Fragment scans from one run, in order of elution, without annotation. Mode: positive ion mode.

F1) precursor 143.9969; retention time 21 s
122.0193:100 84.9598:64 102.9703:21 130.9816:12 120.9808:11 97.0078:11 120.0237:10 121.9662:5

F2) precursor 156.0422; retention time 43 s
156.0422:100 113.9638:73 131.9742:48 72.9374:45 90.9477:31 74.0968:16 130.0635:12 108.9583:10 138.0912:10 115.9641:10 132.9762:7 132.9587:4 114.9652:3 133.9750:3

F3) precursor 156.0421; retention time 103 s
156.0422:100 113.9637:70 72.9374:55 131.9742:51 90.9477:32 74.0968:19 130.0628:13 115.9640:6 132.9593:5 132.9753:5 108.9577:4 102.9483:3

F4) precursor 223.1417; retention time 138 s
223.1415:100 199.9963:15 84.9596:8 155.9746:6 212.9162:5 126.0195:4 163.0748:4 146.0445:3 146.8735:3 81.9631:3

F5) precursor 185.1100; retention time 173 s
84.9598:100 162.0069:29 102.9702:25 143.9968:21 120.9809:19 134.0122:9

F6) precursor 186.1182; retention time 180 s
186.1184:100 84.9597:74 88.0218:13 102.9701:12

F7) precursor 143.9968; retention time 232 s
122.0192:100 84.9598:48 88.0232:29 79.0180:24 102.9703:16 120.0235:12 97.0076:11 120.9807:11 121.9660:7 56.9653:5

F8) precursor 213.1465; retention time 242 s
213.1451:100 149.9404:25 88.0756:21 158.0274:9 141.0006:9 137.0479:4 84.9595:4

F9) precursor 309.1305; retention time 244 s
309.1305:100 249.1102:11 273.9619:5 291.9636:5 194.0513:5 105.9217:5 178.1495:5 139.0072:5 120.9798:4

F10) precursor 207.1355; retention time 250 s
84.9598:100 143.9968:23 102.9702:21 125.9859:5 149.0598:5 120.9806:5 207.1368:5

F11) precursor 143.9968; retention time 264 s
122.0192:100 84.9598:46 88.0232:39 79.0180:37 102.9702:17 97.0076:11 120.9807:10 121.9662:10 120.0236:8 56.9652:6 134.0124:4

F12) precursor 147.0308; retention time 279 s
124.0150:100 123.9643:29 142.0255:18 122.0190:10 97.0077:9

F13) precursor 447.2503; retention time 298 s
447.2452:100 411.2206:29 429.2311:23 393.2096:9 412.2244:4 430.2346:3

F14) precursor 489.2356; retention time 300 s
80.9480:100 465.2517:54 447.2397:32 466.2562:31 453.2593:27 448.2424:18 489.2326:15 411.2201:9 429.2310:9 431.2758:7

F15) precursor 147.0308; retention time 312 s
124.0149:100 123.9643:51 142.0257:16 64.9275:9 122.0192:8 97.0078:5

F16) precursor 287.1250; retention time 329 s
287.1248:100 240.9101:45 222.8997:21 84.9600:8 102.9706:6 161.0576:5 258.9229:5 119.1270:4 257.9190:4

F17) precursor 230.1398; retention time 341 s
230.1401:100 192.9107:14 84.9598:14 148.0867:6 124.0872:6 174.9005:5 206.9284:5 210.9223:5 70.9449:3 74.0903:3

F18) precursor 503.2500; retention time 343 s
80.9480:100 503.2524:16 445.2908:12

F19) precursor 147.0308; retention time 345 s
124.0150:100 123.9644:83 142.0256:16 64.9276:14 122.0192:10 97.0077:7

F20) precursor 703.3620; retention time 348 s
266.1895:100 326.2113:34 183.1169:26 184.1251:8 143.0866:8 327.2144:8 67.0546:7 379.1166:7 107.8995:7 214.9716:6

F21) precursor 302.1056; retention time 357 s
297.1007:100 279.0904:88 84.9600:7 162.8675:4 56.9651:4

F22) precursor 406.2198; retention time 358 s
406.2204:100 208.1326:28 181.1217:11 173.0719:8 80.9482:7 117.1346:7 94.9035:7 111.8437:7 52.9363:5

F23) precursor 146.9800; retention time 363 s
124.0149:100 123.9643:78 142.0257:15 64.9275:14 122.0192:9

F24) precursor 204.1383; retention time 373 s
113.9637:100 131.9742:68 204.1385:41 84.9598:10 154.9904:8 72.9374:7

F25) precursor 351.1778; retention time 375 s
351.1777:100 279.1557:12 90.9766:5 169.9251:3 100.9131:3 78.9820:3

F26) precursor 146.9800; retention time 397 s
123.9644:100 124.0149:63 64.9276:18 142.0251:13

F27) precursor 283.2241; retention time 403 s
283.2234:100 96.9613:6 67.0207:5

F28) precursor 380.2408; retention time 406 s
380.2410:100 268.1154:11

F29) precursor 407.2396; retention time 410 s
407.2395:100 167.1071:11 295.1129:7 294.1299:4 174.9037:3 75.0967:3 109.0527:3 270.2581:3 104.0492:3

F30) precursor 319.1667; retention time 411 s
319.1655:100 80.9477:10 168.2130:8 62.0453:6 52.9594:5

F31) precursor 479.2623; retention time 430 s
479.2628:100 156.0547:68 367.1352:34 189.0523:27 188.0444:22 157.0620:21 350.1535:19 317.1550:8 183.0816:7 404.8595:5 184.0909:5 246.9983:4 103.9506:4

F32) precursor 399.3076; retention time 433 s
399.3094:100 199.0727:12 57.0703:8 140.9603:7

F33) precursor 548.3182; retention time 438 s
548.3205:100 234.1487:56 207.1369:24 252.1591:11 488.2982:10 376.1723:8 517.5126:7 477.1982:6 301.3258:6 275.0169:6 189.1267:6

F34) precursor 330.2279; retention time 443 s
171.0139:100 239.1124:34 307.2109:22 155.0193:19 223.1182:4

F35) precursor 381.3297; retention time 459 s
381.3296:100 129.0479:22 145.0430:19 363.3187:17 95.9833:5 330.2434:5 113.8544:4 163.9624:4 68.9012:4 50.9525:4

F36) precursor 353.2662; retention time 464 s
353.2666:100 230.1399:28 95.0161:14 79.0210:12 80.9483:10 331.3010:8 302.1372:7 175.0491:7 64.9407:6

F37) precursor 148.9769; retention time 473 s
121.0283:100 123.9644:31 93.0699:23 105.0336:18 80.9479:16

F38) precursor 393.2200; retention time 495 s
329.1776:100 347.1895:45 327.1607:14 309.1533:10 307.1329:7 225.0956:7 69.9725:7 106.9704:6 189.1882:6

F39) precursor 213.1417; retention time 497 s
149.9405:100 131.9299:26 213.1418:24 167.9512:9 90.9033:9 145.0426:9 195.1319:7 88.0757:6 172.9571:6 148.9435:5

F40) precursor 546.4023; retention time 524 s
185.0812:100 139.0754:30 167.0706:14 235.7522:7 324.9972:7 115.0131:7 88.0135:6

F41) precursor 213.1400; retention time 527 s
149.9405:100 213.1417:35 131.9299:23 145.0428:11 129.0479:9 88.0757:8 90.9033:8 167.9511:7

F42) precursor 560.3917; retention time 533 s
560.3935:100 181.1219:12 448.2671:10 336.1425:8 236.1283:7 108.9170:5 73.0933:5

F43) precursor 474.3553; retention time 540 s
474.3556:100 362.2311:13 435.8462:2 369.2001:2 52.9185:2 223.8832:2 166.8704:2 231.7525:2 249.1227:1 56.0298:1

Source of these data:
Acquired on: Q Exactive
Study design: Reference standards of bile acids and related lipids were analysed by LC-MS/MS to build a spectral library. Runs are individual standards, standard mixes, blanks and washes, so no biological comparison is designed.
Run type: standard
Method: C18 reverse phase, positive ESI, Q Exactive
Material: cholic acid
Dataset: ONR Primary Bile acids
Accession: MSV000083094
